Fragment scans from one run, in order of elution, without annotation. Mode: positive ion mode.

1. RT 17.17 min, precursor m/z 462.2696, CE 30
top, over 60%: 88.112; 102.127
high, 25 to 60%: 55.932; 59.060; 177.003; 231.029; 343.171

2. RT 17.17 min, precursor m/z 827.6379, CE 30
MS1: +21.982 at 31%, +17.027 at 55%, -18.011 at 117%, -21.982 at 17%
top, over 60%: 184.073
mid, 5 to 25%: 146.865; 239.626

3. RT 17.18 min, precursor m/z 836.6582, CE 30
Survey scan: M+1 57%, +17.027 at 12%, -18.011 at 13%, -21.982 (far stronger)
top, over 60%: 836.658
mid, 5 to 25%: 92.963
low, up to 5%: 95.085; 108.134; 184.073; 348.149; 482.877; 688.980; 695.599

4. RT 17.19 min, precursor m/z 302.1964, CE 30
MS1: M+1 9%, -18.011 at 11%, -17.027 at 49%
top, over 60%: 61.195; 73.197; 297.602

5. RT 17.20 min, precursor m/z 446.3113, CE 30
top, over 60%: 88.112
high, 25 to 60%: 59.060; 90.419; 101.445; 102.128; 115.349; 140.278
mid, 5 to 25%: 65.154

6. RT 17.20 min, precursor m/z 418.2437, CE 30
top, over 60%: 88.112
high, 25 to 60%: 207.036; 394.731; 400.414

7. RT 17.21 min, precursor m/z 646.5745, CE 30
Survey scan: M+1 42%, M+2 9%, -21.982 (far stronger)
top, over 60%: 646.574
mid, 5 to 25%: 71.842

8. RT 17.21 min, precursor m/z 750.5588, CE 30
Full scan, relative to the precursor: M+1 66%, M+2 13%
top, over 60%: 88.112
low, up to 5%: 92.873

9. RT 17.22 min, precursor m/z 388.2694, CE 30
top, over 60%: 88.112
high, 25 to 60%: 60.042; 101.953; 112.865; 219.789; 289.264; 374.127

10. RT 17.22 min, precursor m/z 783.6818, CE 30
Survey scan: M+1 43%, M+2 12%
top, over 60%: 184.074
high, 25 to 60%: 363.284; 394.418; 492.651; 508.856

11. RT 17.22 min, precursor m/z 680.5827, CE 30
top, over 60%: 495.264; 551.326; 607.394
high, 25 to 60%: 88.111; 90.918; 504.202; 636.405

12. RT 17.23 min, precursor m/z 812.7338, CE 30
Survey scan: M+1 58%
top, over 60%: 88.112
high, 25 to 60%: 671.598
mid, 5 to 25%: 672.599
low, up to 5%: 88.076; 93.070; 95.086; 109.101; 121.101; 123.117; 184.073

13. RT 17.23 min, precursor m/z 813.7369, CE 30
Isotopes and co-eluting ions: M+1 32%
top, over 60%: 88.112
high, 25 to 60%: 250.253; 672.600
mid, 5 to 25%: 89.116; 184.074; 238.254; 616.607
low, up to 5%: 95.086; 109.100; 131.937; 135.117; 327.030; 479.107; 673.603

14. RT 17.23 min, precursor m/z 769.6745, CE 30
top, over 60%: 113.059
high, 25 to 60%: 173.081

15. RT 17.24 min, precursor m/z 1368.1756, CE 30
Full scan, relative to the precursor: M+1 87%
top, over 60%: 339.289
mid, 5 to 25%: 251.029; 321.313; 353.307; 392.292; 406.308; 582.536; 1066.830; 1077.569

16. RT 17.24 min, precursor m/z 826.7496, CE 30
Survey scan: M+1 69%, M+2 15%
top, over 60%: 102.127
mid, 5 to 25%: 146.983; 184.073
low, up to 5%: 123.117; 368.352; 382.978

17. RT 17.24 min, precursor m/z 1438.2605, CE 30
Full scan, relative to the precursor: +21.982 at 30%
top, over 60%: 184.074
high, 25 to 60%: 231.178; 1113.157

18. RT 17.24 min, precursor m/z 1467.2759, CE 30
top, over 60%: 173.081
mid, 5 to 25%: 184.073; 644.421; 673.819

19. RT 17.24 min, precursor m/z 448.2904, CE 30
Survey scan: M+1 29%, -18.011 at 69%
top, over 60%: 88.112
mid, 5 to 25%: 94.913; 227.245; 271.745; 337.140; 394.107

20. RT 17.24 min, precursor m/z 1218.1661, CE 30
top, over 60%: 162.740; 250.254; 351.526; 352.725; 793.834

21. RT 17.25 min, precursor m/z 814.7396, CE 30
top, over 60%: 250.253
high, 25 to 60%: 88.112; 184.073
mid, 5 to 25%: 238.253; 268.264; 604.604; 616.602; 618.621; 634.617; 673.604
low, up to 5%: 89.115; 233.226; 251.258; 565.368; 681.182

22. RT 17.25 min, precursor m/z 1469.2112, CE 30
top, over 60%: 339.288
high, 25 to 60%: 173.081
mid, 5 to 25%: 174.084; 184.073; 406.310; 794.389; 1189.998

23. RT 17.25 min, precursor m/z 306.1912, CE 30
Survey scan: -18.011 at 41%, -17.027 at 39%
top, over 60%: 51.252; 69.647; 91.783; 101.096; 117.842; 131.055; 175.373

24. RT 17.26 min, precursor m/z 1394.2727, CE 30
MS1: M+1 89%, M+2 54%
top, over 60%: 175.585; 184.074; 296.373; 482.059

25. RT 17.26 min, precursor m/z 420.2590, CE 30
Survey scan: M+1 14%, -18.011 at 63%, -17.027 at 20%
top, over 60%: 59.060; 73.520; 88.112

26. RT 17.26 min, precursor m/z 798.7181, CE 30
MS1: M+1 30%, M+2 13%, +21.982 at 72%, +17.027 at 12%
top, over 60%: 184.074; 251.255
high, 25 to 60%: 158.879; 250.252; 627.864

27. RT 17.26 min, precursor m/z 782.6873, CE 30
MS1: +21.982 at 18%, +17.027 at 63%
top, over 60%: 184.073; 363.289
high, 25 to 60%: 242.962; 246.744; 246.780; 270.828; 592.468

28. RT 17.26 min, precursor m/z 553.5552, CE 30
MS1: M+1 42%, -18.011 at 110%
top, over 60%: 59.061; 73.939; 251.176; 254.170; 387.706

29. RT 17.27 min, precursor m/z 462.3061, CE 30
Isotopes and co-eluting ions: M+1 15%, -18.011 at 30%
top, over 60%: 88.112
high, 25 to 60%: 51.926; 59.060; 102.128; 328.999

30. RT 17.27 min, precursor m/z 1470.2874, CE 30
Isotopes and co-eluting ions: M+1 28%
top, over 60%: 339.291
high, 25 to 60%: 184.074; 185.713; 356.895

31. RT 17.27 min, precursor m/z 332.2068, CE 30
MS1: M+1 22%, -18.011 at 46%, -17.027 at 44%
top, over 60%: 88.112; 169.085

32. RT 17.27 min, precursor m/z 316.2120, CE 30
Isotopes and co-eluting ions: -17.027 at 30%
top, over 60%: 93.016; 102.090; 112.127; 159.804; 316.214

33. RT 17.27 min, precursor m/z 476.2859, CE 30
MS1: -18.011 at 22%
top, over 60%: 88.112; 102.128; 126.873
high, 25 to 60%: 63.025

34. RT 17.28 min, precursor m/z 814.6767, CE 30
top, over 60%: 88.112; 184.073; 250.253
mid, 5 to 25%: 89.115; 106.878; 115.137; 220.051; 238.253; 560.339; 616.607; 673.610

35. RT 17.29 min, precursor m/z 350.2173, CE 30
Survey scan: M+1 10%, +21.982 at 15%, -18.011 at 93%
top, over 60%: 66.471; 67.173; 68.116; 110.400; 153.976; 163.236; 215.003; 249.097

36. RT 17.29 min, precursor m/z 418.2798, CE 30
top, over 60%: 88.112
high, 25 to 60%: 59.060; 102.127; 123.080; 227.930; 322.167

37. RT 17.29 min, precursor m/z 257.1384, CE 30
top, over 60%: 72.912; 216.808

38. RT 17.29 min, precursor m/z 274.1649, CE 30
top, over 60%: 58.075; 85.068; 97.869; 111.044; 193.123

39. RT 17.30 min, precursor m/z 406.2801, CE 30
top, over 60%: 88.112
high, 25 to 60%: 61.071; 101.060; 121.977; 169.087; 180.134; 284.936

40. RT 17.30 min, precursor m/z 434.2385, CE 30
top, over 60%: 88.112
high, 25 to 60%: 65.561; 167.271
mid, 5 to 25%: 101.152; 108.859

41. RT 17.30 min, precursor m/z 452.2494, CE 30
top, over 60%: 89.060
high, 25 to 60%: 133.086; 225.044; 239.151

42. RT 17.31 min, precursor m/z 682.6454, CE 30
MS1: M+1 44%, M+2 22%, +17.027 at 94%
top, over 60%: 134.922; 144.943; 315.697

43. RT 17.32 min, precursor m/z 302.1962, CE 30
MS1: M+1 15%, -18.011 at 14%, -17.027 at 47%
top, over 60%: 83.989; 100.951; 102.089

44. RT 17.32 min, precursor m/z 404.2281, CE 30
top, over 60%: 88.112
high, 25 to 60%: 146.858; 171.854; 180.827; 384.665

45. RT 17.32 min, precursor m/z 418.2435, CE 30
top, over 60%: 88.112
high, 25 to 60%: 102.128; 113.059; 163.809; 240.800; 261.221; 267.170

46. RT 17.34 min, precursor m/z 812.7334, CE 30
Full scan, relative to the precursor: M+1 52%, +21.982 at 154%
top, over 60%: 88.112; 184.074
high, 25 to 60%: 106.027; 240.760; 266.248; 671.603; 672.599
mid, 5 to 25%: 155.144

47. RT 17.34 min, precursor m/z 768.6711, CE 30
top, over 60%: 445.338; 447.351; 725.548
high, 25 to 60%: 85.048; 93.070; 120.966; 164.008; 476.933; 605.588; 649.517

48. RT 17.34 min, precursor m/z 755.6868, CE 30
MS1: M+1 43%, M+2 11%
top, over 60%: 173.830; 184.072; 658.752; 724.310

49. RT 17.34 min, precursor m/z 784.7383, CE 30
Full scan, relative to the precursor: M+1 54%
top, over 60%: 88.112
mid, 5 to 25%: 184.074
low, up to 5%: 89.116

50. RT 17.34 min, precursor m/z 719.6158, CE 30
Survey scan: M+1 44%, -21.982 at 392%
top, over 60%: 719.615
mid, 5 to 25%: 79.958
low, up to 5%: 659.595

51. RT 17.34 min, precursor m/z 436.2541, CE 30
top, over 60%: 149.023
mid, 5 to 25%: 56.905; 92.004; 167.034; 247.014; 400.941

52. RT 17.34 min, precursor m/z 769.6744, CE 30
top, over 60%: 353.304; 365.306
high, 25 to 60%: 95.086; 120.967; 164.009; 184.074; 296.813; 437.429; 726.551; 731.402

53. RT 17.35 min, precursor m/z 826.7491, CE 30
top, over 60%: 184.074
high, 25 to 60%: 102.128; 241.935; 337.218; 342.790; 685.606

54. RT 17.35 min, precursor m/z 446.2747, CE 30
top, over 60%: 88.112
high, 25 to 60%: 205.035
mid, 5 to 25%: 69.518; 79.365; 79.847; 86.304; 94.601; 103.719; 280.908

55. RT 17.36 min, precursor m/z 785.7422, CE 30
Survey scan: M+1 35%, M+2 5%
top, over 60%: 88.112
mid, 5 to 25%: 89.115; 184.074
low, up to 5%: 238.000; 333.019; 562.060

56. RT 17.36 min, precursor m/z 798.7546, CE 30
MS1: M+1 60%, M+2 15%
top, over 60%: 250.253; 251.256
high, 25 to 60%: 102.127; 618.611
mid, 5 to 25%: 238.253; 239.256; 252.260; 268.265; 269.266; 606.607; 617.606; 619.620; 620.628; 636.619
low, up to 5%: 95.085; 184.073; 240.260; 616.599

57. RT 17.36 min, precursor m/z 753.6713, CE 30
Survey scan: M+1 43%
top, over 60%: 184.074
high, 25 to 60%: 140.558; 145.140

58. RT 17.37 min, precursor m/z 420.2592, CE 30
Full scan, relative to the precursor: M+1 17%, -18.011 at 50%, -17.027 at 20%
top, over 60%: 52.179; 59.060; 62.849; 67.437; 69.108; 79.532; 97.065; 116.920; 132.263; 190.460

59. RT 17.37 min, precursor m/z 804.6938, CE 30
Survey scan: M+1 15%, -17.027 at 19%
top, over 60%: 184.073
mid, 5 to 25%: 185.076; 186.077
low, up to 5%: 86.096; 125.000; 187.081

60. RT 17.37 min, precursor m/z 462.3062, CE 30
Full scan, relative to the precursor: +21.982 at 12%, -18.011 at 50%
top, over 60%: 88.112
high, 25 to 60%: 59.061; 67.015; 102.128; 112.119

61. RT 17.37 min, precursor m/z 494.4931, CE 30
top, over 60%: 494.495
mid, 5 to 25%: 59.060; 63.541; 75.221; 85.331; 93.754; 102.128; 142.193; 282.646

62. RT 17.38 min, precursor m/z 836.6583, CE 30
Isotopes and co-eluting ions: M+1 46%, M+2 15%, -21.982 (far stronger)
top, over 60%: 836.658
mid, 5 to 25%: 92.963
low, up to 5%: 93.074; 184.073; 470.310

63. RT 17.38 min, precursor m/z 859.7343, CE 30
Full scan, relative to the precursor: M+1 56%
top, over 60%: 250.253
high, 25 to 60%: 616.604
mid, 5 to 25%: 184.074; 238.254; 268.264; 604.603; 618.625; 634.617
low, up to 5%: 139.928; 251.253; 571.545; 605.589

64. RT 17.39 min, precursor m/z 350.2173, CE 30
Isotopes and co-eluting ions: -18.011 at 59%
top, over 60%: 50.407; 114.692; 177.627; 184.141

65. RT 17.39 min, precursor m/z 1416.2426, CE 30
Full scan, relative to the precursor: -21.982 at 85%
top, over 60%: 719.613
high, 25 to 60%: 184.074
mid, 5 to 25%: 612.328; 1385.800; 1394.830

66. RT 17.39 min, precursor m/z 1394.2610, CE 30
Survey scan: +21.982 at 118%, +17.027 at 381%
top, over 60%: 184.073; 272.324; 1237.702
high, 25 to 60%: 205.781; 390.787; 464.366; 702.465

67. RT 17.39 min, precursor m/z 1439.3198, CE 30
top, over 60%: 184.074
high, 25 to 60%: 287.724; 989.284
mid, 5 to 25%: 337.803; 354.896

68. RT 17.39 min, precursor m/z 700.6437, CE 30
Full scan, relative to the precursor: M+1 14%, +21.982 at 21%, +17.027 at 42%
top, over 60%: 113.060; 114.063
high, 25 to 60%: 367.833; 479.235

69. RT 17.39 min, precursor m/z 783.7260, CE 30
top, over 60%: 88.112; 184.073
mid, 5 to 25%: 97.009; 181.191; 543.943; 635.009; 643.858

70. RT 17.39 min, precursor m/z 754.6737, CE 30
top, over 60%: 125.952; 157.082; 184.073; 378.693; 506.068

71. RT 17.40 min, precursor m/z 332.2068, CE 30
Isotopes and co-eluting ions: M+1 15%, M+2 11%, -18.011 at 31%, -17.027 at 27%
top, over 60%: 57.310; 59.747; 62.786; 74.858; 83.553; 105.743; 114.590; 146.886; 157.087; 169.086

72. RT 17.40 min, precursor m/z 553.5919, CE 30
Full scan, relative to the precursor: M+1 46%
top, over 60%: 59.060; 102.119; 188.869
high, 25 to 60%: 93.068

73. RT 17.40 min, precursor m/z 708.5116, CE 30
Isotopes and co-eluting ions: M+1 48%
top, over 60%: 495.265; 551.328; 607.392
high, 25 to 60%: 663.460
mid, 5 to 25%: 106.136; 157.077; 193.996; 195.979; 252.270; 425.423; 439.205; 544.157; 564.403; 687.053

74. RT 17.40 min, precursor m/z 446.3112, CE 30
top, over 60%: 88.112
high, 25 to 60%: 57.847; 110.727; 153.000; 209.222; 223.581; 273.375

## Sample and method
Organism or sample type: Caenorhabditis elegans
Acquired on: Thermo Orbitrap ID-X Tribrid
This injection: genotype: osm-8(dr170) ptr-23(dr180) double mutant; method: positive mode lipidomics, C18; medium: NGM plates with OP50, 51 mM NaCl; time: day 1 adult; material: whole worms (day 1 adults); sample source: C.Elegans tissue
Title: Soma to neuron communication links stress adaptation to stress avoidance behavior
